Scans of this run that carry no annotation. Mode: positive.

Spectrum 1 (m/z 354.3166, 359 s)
**Top, > 50 %** 331.300, 332.307
**High, 15–50 %** 95.012, 154.111, 170.053, 239.237, 240.064, 249.180, 253.264, 294.892, 296.286, 313.261, 313.306, 320.205, 333.012, 333.300, 337.341, 349.292
**Mid, 4–15 %** 94.995, 331.395

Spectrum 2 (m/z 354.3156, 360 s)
**Top, > 50 %** 331.303, 354.317
**High, 15–50 %** 131.088, 183.148, 204.093, 253.015, 272.166, 313.294, 314.292, 332.313, 333.274, 334.717, 349.292, 349.311
**Mid, 4–15 %** 195.110, 333.940

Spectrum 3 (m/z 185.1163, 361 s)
**Top, > 50 %** 185.115
**High, 15–50 %** 184.109

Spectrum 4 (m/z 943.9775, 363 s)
**Top, > 50 %** 143.043, 171.116, 221.128, 337.064, 337.102, 371.169, 443.215, 533.897, 590.942
**High, 15–50 %** 193.124, 287.099, 295.166, 371.219, 398.948, 439.278, 446.893, 474.286, 526.790, 626.897
**Mid, 4–15 %** 397.354

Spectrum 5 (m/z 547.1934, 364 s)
**Top, > 50 %** 337.106
**High, 15–50 %** 233.076, 338.111
**Mid, 4–15 %** 339.114
**Low, ≤ 4 %** 337.030

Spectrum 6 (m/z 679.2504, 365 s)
**Top, > 50 %** 337.104, 365.136
**High, 15–50 %** 366.138
**Mid, 4–15 %** 338.109

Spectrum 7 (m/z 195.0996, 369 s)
**Top, > 50 %** 149.136, 151.053
**High, 15–50 %** 173.992
**Mid, 4–15 %** 81.070

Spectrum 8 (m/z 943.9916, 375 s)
**Top, > 50 %** 337.110, 944.001
**High, 15–50 %** 214.831, 341.062, 367.199, 412.235, 422.175, 626.911
**Mid, 4–15 %** 258.816, 296.145, 365.138, 407.911, 409.221, 419.232, 535.323, 542.652, 594.306, 628.152, 629.252, 760.506

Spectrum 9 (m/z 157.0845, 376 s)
**Top, > 50 %** 157.084
**High, 15–50 %** 139.074
**Mid, 4–15 %** 139.110, 140.028, 146.964

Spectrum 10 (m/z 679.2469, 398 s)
**Top, > 50 %** 365.134
**High, 15–50 %** 337.103, 366.138
**Mid, 4–15 %** 338.109, 367.140

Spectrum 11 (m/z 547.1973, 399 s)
**Top, > 50 %** 337.103
**High, 15–50 %** 338.109
**Mid, 4–15 %** 233.079, 234.080
**Low, ≤ 4 %** 209.052, 234.051, 235.061, 340.076

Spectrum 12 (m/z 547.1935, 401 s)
**Top, > 50 %** 337.105
**High, 15–50 %** 233.071, 338.107
**Mid, 4–15 %** 234.083

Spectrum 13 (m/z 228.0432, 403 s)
**Top, > 50 %** 228.043
**High, 15–50 %** 149.059
**Mid, 4–15 %** 90.977, 127.109, 158.958, 163.972, 211.100

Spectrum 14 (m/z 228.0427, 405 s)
**Top, > 50 %** 228.041
**High, 15–50 %** 211.090
**Mid, 4–15 %** 97.040, 149.060
**Low, ≤ 4 %** 149.105

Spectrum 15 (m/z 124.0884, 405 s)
**Top, > 50 %** 124.088
**High, 15–50 %** 123.047

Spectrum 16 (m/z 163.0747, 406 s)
**Top, > 50 %** 163.078
**High, 15–50 %** 105.029
**Mid, 4–15 %** 106.036

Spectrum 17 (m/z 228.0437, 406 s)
**Top, > 50 %** 228.043
**High, 15–50 %** 149.050
**Mid, 4–15 %** 129.083, 145.910, 149.066, 189.095, 195.145, 199.038, 211.108
**Low, ≤ 4 %** 158.976

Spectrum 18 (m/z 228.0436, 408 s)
**Top, > 50 %** 228.043
**Mid, 4–15 %** 149.017, 149.055, 173.136, 182.965, 208.038, 209.162, 211.053, 211.088

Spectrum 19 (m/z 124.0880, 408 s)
**Top, > 50 %** 124.088
**High, 15–50 %** 123.037

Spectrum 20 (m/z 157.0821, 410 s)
**Top, > 50 %** 157.085
**High, 15–50 %** 157.121
**Mid, 4–15 %** 157.038, 157.379
**Low, ≤ 4 %** 157.223

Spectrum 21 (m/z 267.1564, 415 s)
**Top, > 50 %** 267.155
**High, 15–50 %** 161.140, 166.099, 205.126, 221.146, 249.226
**Mid, 4–15 %** 80.946, 215.028

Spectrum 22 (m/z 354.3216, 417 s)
**Top, > 50 %** 331.307, 354.318
**High, 15–50 %** 313.289, 332.303
**Mid, 4–15 %** 88.037, 125.137, 131.094, 171.105, 173.120, 186.129, 251.266, 257.251, 285.248, 303.208, 313.238, 315.279, 330.928, 331.212
**Low, ≤ 4 %** 113.026, 133.080, 149.106, 149.143, 197.007, 235.076, 252.216, 349.293, 350.284, 351.340

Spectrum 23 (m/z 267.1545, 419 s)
**Top, > 50 %** 267.155
**High, 15–50 %** 165.170
**Mid, 4–15 %** 192.091, 207.136

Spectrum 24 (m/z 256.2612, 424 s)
**Top, > 50 %** 256.257
**Mid, 4–15 %** 103.075, 119.078, 135.114, 142.165
**Low, ≤ 4 %** 88.076, 219.123

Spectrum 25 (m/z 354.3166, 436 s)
**Top, > 50 %** 331.302, 354.317
**High, 15–50 %** 332.311
**Mid, 4–15 %** 79.025, 87.032, 95.015, 99.058, 115.056, 117.072, 153.051, 183.206, 222.060, 227.179, 230.110, 230.141, 247.195, 296.201, 308.307, 313.293, 332.263, 335.244, 349.313, 352.216
**Low, ≤ 4 %** 101.047, 112.060, 149.086, 286.012, 352.271

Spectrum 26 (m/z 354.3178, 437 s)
**Top, > 50 %** 331.306, 354.316
**High, 15–50 %** 332.298
**Mid, 4–15 %** 95.019, 99.065, 121.062, 131.091, 203.181, 222.056, 313.271, 313.294, 331.203, 332.249, 333.302, 349.297, 349.328
**Low, ≤ 4 %** 107.049, 111.064, 127.092, 177.052, 223.055, 251.255, 295.298, 299.927, 332.209, 333.040, 338.336, 350.318

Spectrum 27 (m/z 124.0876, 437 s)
**Top, > 50 %** 124.088
**Mid, 4–15 %** 97.066

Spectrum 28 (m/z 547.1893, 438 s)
**Top, > 50 %** 337.104
**High, 15–50 %** 338.105
**Mid, 4–15 %** 233.079
**Low, ≤ 4 %** 335.185, 337.005, 339.104, 545.362

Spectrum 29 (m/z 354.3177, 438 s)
**Top, > 50 %** 331.300, 354.320
**High, 15–50 %** 332.297, 349.303
**Mid, 4–15 %** 89.043, 95.010, 117.077, 125.132, 131.092, 147.078, 149.100, 163.080, 233.084, 251.270, 296.285, 313.283, 331.229, 333.202, 333.318, 335.693
**Low, ≤ 4 %** 75.022, 79.022, 121.065, 216.930, 217.080, 282.248, 285.246, 313.211

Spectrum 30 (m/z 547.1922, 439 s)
**Top, > 50 %** 337.103
**High, 15–50 %** 233.078, 338.105
**Mid, 4–15 %** 83.089, 235.089, 339.114
**Low, ≤ 4 %** 233.047, 306.037, 338.058, 545.402

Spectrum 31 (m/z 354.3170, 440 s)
**Top, > 50 %** 331.305, 354.316
**High, 15–50 %** 313.290, 332.302
**Mid, 4–15 %** 95.020, 96.019, 97.081, 107.060, 117.076, 129.076, 145.105, 167.100, 169.116, 286.010, 295.276, 314.264, 349.297
**Low, ≤ 4 %** 103.059, 113.067, 147.085, 191.146, 222.053, 247.176, 300.888, 330.872, 332.259, 333.287, 349.326

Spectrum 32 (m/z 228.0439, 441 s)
**Top, > 50 %** 228.044
**Mid, 4–15 %** 127.074, 189.055, 209.147

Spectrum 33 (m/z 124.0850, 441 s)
**Top, > 50 %** 124.087
**Mid, 4–15 %** 123.073, 124.447

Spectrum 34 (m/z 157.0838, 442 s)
**Top, > 50 %** 157.080
**Mid, 4–15 %** 140.042

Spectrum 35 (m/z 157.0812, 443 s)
**Top, > 50 %** 157.083
**Mid, 4–15 %** 100.082

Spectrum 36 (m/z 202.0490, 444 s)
**Top, > 50 %** 177.955

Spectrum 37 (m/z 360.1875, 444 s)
**Top, > 50 %** 163.076
**Mid, 4–15 %** 105.040, 106.036, 163.007, 163.038, 213.156, 251.218, 267.037, 333.297, 343.145
**Low, ≤ 4 %** 165.186

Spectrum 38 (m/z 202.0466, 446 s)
**Top, > 50 %** 202.050
**Mid, 4–15 %** 179.005

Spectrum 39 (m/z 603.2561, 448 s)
**Top, > 50 %** 365.134
**High, 15–50 %** 261.106, 337.110, 366.138
**Mid, 4–15 %** 233.077, 249.135, 262.101, 265.077, 265.108, 289.109, 306.223, 315.076, 338.105, 354.285, 364.978, 385.196, 432.294
**Low, ≤ 4 %** 395.068

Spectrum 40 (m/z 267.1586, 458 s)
**Top, > 50 %** 267.156
**High, 15–50 %** 137.090
**Mid, 4–15 %** 80.944, 109.103, 249.124

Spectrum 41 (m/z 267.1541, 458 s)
**Top, > 50 %** 267.156
**High, 15–50 %** 82.935
**Mid, 4–15 %** 233.067, 249.144, 249.253, 265.125

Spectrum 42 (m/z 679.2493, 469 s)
**Top, > 50 %** 365.135
**High, 15–50 %** 337.102, 366.138
**Mid, 4–15 %** 338.106, 367.139

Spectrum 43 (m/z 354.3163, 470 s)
**Top, > 50 %** 331.299, 354.317
**High, 15–50 %** 313.290
**Mid, 4–15 %** 95.010, 99.050, 111.062, 111.120, 113.080, 117.071, 131.085, 147.104, 183.142, 213.008, 240.209, 289.263, 313.261, 331.219, 332.301, 333.332, 342.088, 349.310
**Low, ≤ 4 %** 121.075, 125.128, 232.220, 270.312, 285.251, 314.234, 336.286

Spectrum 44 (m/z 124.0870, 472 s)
**Top, > 50 %** 124.087
**Mid, 4–15 %** 106.077

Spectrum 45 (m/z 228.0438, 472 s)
**Top, > 50 %** 228.044
**Mid, 4–15 %** 105.037
**Low, ≤ 4 %** 145.129, 149.062, 209.076, 211.136

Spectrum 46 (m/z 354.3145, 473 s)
**Top, > 50 %** 331.300, 354.313
**High, 15–50 %** 313.288, 332.303
**Mid, 4–15 %** 95.016, 99.062, 117.082, 131.093, 314.285, 333.303, 349.308, 351.310
**Low, ≤ 4 %** 94.039, 97.102, 111.118, 113.062, 121.058, 131.052, 139.149, 149.106, 157.096, 159.121, 162.073, 166.089, 331.102, 331.215, 351.105, 352.361

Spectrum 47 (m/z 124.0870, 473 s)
**Top, > 50 %** 124.088
**Mid, 4–15 %** 83.064

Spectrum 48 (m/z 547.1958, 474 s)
**Top, > 50 %** 337.104
**High, 15–50 %** 233.071
**Mid, 4–15 %** 262.108, 298.351, 338.101, 339.110
**Low, ≤ 4 %** 107.088, 133.070, 227.115, 296.333

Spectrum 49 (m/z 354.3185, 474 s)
**Top, > 50 %** 331.303, 354.319
**High, 15–50 %** 332.307
**Mid, 4–15 %** 78.982, 95.012, 111.059, 113.074, 123.075, 135.072, 145.094, 147.067, 215.181, 244.079, 313.296, 314.293, 329.219, 331.226, 332.260, 333.282, 333.316, 349.290, 349.320, 350.280, 350.334
**Low, ≤ 4 %** 93.039, 117.070, 297.268, 351.318

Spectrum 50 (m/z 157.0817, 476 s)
**Top, > 50 %** 157.081
**High, 15–50 %** 93.116

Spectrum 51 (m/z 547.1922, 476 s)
**Top, > 50 %** 337.106
**High, 15–50 %** 338.117
**Mid, 4–15 %** 232.998, 233.056, 233.079, 251.918
**Low, ≤ 4 %** 339.096, 339.275, 465.355

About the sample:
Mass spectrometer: maXis
Study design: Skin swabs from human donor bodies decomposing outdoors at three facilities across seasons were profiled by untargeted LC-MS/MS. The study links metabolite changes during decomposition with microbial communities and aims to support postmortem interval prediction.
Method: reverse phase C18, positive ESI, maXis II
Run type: blank
Dataset: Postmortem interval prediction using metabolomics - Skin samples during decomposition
